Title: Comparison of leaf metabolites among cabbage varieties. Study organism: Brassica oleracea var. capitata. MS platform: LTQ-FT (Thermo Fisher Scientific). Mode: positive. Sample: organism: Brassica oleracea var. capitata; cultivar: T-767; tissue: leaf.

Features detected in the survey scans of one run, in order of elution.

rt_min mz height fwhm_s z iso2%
35.37 1146.753 7.8e3 16 - -
35.40 198.185 1.0e4 24 - -
35.43 249.206 1.9e4 25 - -
35.43 843.453 8.2e3 20 - -
35.43 1119.769 7.1e3 20 - -
35.43 551.330 6.1e3 23 - -
35.47 469.347 1.3e4 43 - -
35.47 1123.748 7.8e3 39 - -
35.47 378.017 6.0e3 68 - -
35.47 727.329 5.6e3 16 - -
35.50 812.419 1.4e4 47 - -
35.50 610.305 1.2e4 74 - -
35.57 381.035 3.1e4 16 - -
35.57 315.093 2.0e4 57 - -
35.57 493.116 8.8e3 25 - -
35.57 1102.737 8.5e3 27 - -
35.60 382.029 2.3e4 25 - -
35.63 308.000 1.7e4 39 - -
35.63 376.020 6.8e3 10 - -
35.66 610.274 2.4e4 49 - -
35.66 463.130 1.1e4 49 - -
35.70 579.269 6.7e3 20 - -
35.73 223.625 1.2e4 20 - -
35.73 1104.705 1.2e4 49 - -
35.79 381.035 3.1e4 14 - -
35.79 541.613 1.2e4 20 - -
35.79 143.118 9.5e3 25 - -
35.79 728.366 8.6e3 18 - -
35.79 1147.757 8.1e3 16 - -
35.83 249.206 2.2e4 12 - -
35.83 315.093 2.1e4 31 - -
35.83 1118.764 7.4e3 10 - -
35.86 389.111 9.0e3 61 - -
35.86 540.622 7.5e3 35 - -
35.89 540.939 1.3e4 24 - -
35.89 811.902 1.3e4 27 - -
35.89 545.944 1.2e4 21 - -
35.93 541.281 3.1e4 16 - -
35.93 309.997 1.5e4 41 - -
35.96 1132.738 2.1e4 47 - -
35.96 810.454 9.7e3 22 2 -
35.99 249.206 3.0e4 14 - -
35.99 377.037 2.8e4 625 - -
35.99 382.029 2.2e4 16 - -
35.99 1124.723 8.5e3 16 - -
35.99 381.026 6.6e3 14 - -
35.99 540.956 6.1e3 23 - -
36.02 677.374 3.7e4 10 - -
36.02 694.400 3.5e4 12 - -
36.02 381.035 3.4e4 18 - -
36.02 267.236 1.1e4 25 - -
36.02 143.118 1.0e4 22 - -
36.02 1101.766 8.3e3 27 - -
36.05 1101.619 1.7e4 95 - -
36.05 224.185 1.3e4 31 - -
36.05 554.175 1.2e4 39 - -
36.05 1146.753 1.1e4 41 - -
36.05 811.439 8.1e3 22 - -
36.05 343.265 8.1e3 14 - -
36.05 1119.766 7.9e3 18 - -
36.05 811.878 7.5e3 37 - -
36.05 1120.649 6.9e3 23 - -
36.09 612.208 1.7e4 29 - -
36.12 540.927 9.6e3 48 - -
36.18 309.997 1.9e4 16 - -
36.18 811.903 1.0e4 27 - -
36.22 1133.740 1.4e4 73 - -
36.22 726.376 1.1e4 27 - -
36.22 377.046 8.7e3 22 - -
36.25 224.186 1.3e4 16 - -
36.25 198.185 1.0e4 35 - -
36.25 345.282 1.0e4 14 - -
36.28 223.625 1.0e4 14 - -
36.28 343.266 7.9e3 25 - -
36.32 551.351 3.6e4 27 2 -
36.32 309.997 2.0e4 22 - -
36.32 308.000 1.9e4 22 - -
36.35 1495.723 1.6e4 39 - -
36.38 267.235 1.7e4 29 - -
36.38 1101.735 1.3e4 29 - -
36.38 271.187 8.8e3 10 - -
36.41 1119.655 1.6e4 17 - -
36.41 380.039 1.6e4 14 - -
36.41 612.289 1.3e4 18 - -
36.41 280.248 1.2e4 14 - -
36.45 294.263 1.5e4 12 - -
36.48 381.035 3.5e4 27 - -
36.48 249.204 2.0e4 19 - -
36.48 432.237 1.9e4 12 - -
36.48 540.604 1.6e4 16 - -
36.48 463.130 1.3e4 10 - -
36.48 810.954 7.0e3 25 - -
36.51 266.228 3.2e4 28 - -
36.51 387.176 3.1e4 14 - -
36.51 404.203 2.3e4 12 - -
36.51 387.170 2.2e4 14 - -
36.51 621.353 2.2e4 10 - -
36.51 249.202 1.6e4 14 - -
36.54 1126.687 1.7e4 10 - -
36.54 1118.763 1.2e4 22 - -
36.59 505.263 2.0e4 19 - -
36.62 382.029 2.7e4 35 - -
36.62 308.000 2.2e4 17 - -
36.64 253.076 2.8e4 17 - -
36.67 726.325 2.4e4 29 - -
36.67 810.937 1.7e4 32 - -
36.70 495.113 3.1e4 17 - -
36.70 625.275 3.0e4 25 - -
36.73 1495.720 3.5e4 15 - -
36.73 223.624 2.8e4 17 - -
36.73 377.032 2.3e4 71 - -
36.76 253.095 1.5e4 14 - -
36.90 470.356 3.3e4 19 - -
36.90 236.176 7.1e3 19 - -
36.93 728.365 1.1e4 32 - -
36.96 266.231 1.6e4 30 - -
36.96 198.185 9.4e3 14 - -
36.98 541.281 3.7e4 41 - -
36.98 315.093 1.8e4 9 - -
36.98 610.305 1.2e4 25 - -
37.07 1141.657 9.8e3 10 - -
37.10 1123.751 9.4e3 33 - -
37.16 476.275 2.9e4 7 - -
37.16 249.206 2.4e4 24 - -
37.16 540.939 1.7e4 9 - -
37.16 541.615 1.3e4 18 - -
37.16 223.622 1.2e4 23 - -
37.16 198.185 1.0e4 15 - -
37.16 267.236 8.8e3 40 - -
37.19 315.093 2.1e4 15 - -
37.19 380.037 1.6e4 20 - -
37.19 492.452 1.4e4 8 - -
37.23 381.035 2.7e4 7 - -
37.23 611.276 1.0e4 16 - -
37.23 495.114 8.3e3 11 - -
37.23 376.021 7.2e3 15 - -
37.26 551.852 2.5e4 54 - -
37.26 476.262 1.3e4 9 - -
37.29 382.029 2.3e4 17 - -
37.29 818.914 1.6e4 35 - -
37.29 579.269 8.5e3 24 - -
37.29 609.235 8.4e3 16 - -
37.29 142.097 6.9e3 16 - -
37.29 309.990 6.8e3 17 - -
37.35 327.271 1.0e4 57 - -
37.38 381.035 4.0e4 23 - -
37.38 382.029 2.3e4 11 - -
37.46 308.000 1.9e4 13 - -
37.46 811.876 1.1e4 18 - -
37.49 469.339 9.0e3 108 - -
37.52 726.345 1.4e4 29 - -
37.52 469.347 9.0e3 28 - -
37.55 1124.722 1.0e4 39 - -
37.58 309.997 2.3e4 30 - -
37.58 1146.753 1.2e4 11 - -
37.58 810.954 8.5e3 28 - -
37.61 518.341 1.0e4 9 - -
37.64 610.211 9.9e3 75 - -
37.67 599.409 2.5e4 16 - -
37.70 470.357 3.2e4 272 - -
37.70 389.111 1.5e4 45 - -
37.73 609.235 7.4e3 27 - -
37.76 1121.731 1.5e4 77 - -
37.76 495.113 1.3e4 30 - -
37.76 143.118 7.6e3 12 - -
37.76 811.444 7.1e3 12 - -
37.79 382.029 2.4e4 20 - -
37.79 377.046 1.1e4 54 - -
37.79 198.185 1.0e4 34 - -
37.82 540.938 1.1e4 32 - -
37.82 376.021 8.6e3 55 - -
37.85 343.266 1.2e4 16 - -
37.85 379.029 1.2e4 32 - -
37.85 1125.609 9.4e3 23 - -
37.85 611.263 8.0e3 62 - -
37.88 249.206 2.2e4 44 - -
37.88 315.093 1.5e4 30 - -
37.88 379.043 1.4e4 14 - -
37.88 223.623 1.1e4 20 - -
37.91 380.022 2.8e4 909 - -
37.91 610.273 2.3e4 45 - -
37.91 224.185 1.3e4 39 - -
37.91 551.331 7.8e3 30 - -
37.94 811.875 6.5e3 9 - -
37.97 389.111 1.3e4 14 - -
38.00 381.035 3.0e4 21 - -
38.00 612.207 1.6e4 34 - -
38.00 1102.769 6.8e3 37 - -
38.03 389.111 1.2e4 13 - -
38.03 546.277 1.2e4 7 - -
38.03 224.185 1.1e4 18 - -
38.03 611.277 8.6e3 21 - -
38.06 345.282 1.2e4 37 - -
38.06 378.017 5.5e3 21 - -
38.09 641.270 1.5e4 70 - -
38.09 391.284 1.1e4 13 - -
38.09 611.264 8.3e3 9 - -
38.09 327.271 7.8e3 13 - -
38.12 541.281 3.5e4 55 - -
38.15 382.029 2.6e4 43 - -
